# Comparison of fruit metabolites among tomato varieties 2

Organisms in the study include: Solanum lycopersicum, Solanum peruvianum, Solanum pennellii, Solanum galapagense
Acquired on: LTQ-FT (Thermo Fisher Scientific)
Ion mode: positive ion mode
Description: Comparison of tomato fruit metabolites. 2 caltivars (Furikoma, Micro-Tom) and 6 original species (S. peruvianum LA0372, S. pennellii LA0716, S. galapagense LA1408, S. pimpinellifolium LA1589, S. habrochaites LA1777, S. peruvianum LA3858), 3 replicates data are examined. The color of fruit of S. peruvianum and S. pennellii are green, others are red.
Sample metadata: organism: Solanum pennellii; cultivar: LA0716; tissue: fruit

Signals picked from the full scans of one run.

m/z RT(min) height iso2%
379.041 43.57 7.8e4 -
506.298 43.57 3.5e4 -
613.495 43.60 3.1e4 -
959.575 43.60 1.4e4 -
471.261 43.60 1.4e4 -
954.621 43.63 1.6e5 -
295.227 43.63 1.1e5 -
707.440 43.63 4.4e4 -
742.480 43.63 1.8e4 -
938.597 43.66 1.5e5 -
654.514 43.66 2.6e4 -
541.284 43.66 1.7e4 -
327.265 43.69 4.0e4 -
308.001 43.69 3.0e4 -
488.775 43.69 1.5e4 -
286.238 43.72 5.4e4 -
380.029 43.72 3.3e4 -
379.040 43.75 9.9e4 -
939.601 43.75 3.3e4 -
601.428 43.75 2.4e4 -
798.569 43.75 1.3e4 -
236.184 43.79 8.6e4 -
673.483 43.79 1.3e4 -
428.267 43.82 8.8e4 -
847.513 43.82 2.8e4 -
938.582 43.87 1.1e5 -
388.242 43.87 5.8e4 -
373.224 43.87 2.3e4 -
443.266 43.90 1.8e5 -
952.596 43.90 1.6e5 -
478.303 43.90 3.9e4 -
1397.868 43.90 2.8e4 -
957.548 43.90 2.7e4 -
724.904 43.90 2.7e4 -
443.259 43.90 2.3e4 -
513.249 43.92 1.5e5 -
497.275 43.92 1.1e5 -
971.565 43.92 9.8e4 -
987.540 43.92 7.0e4 -
387.234 43.92 5.9e4 -
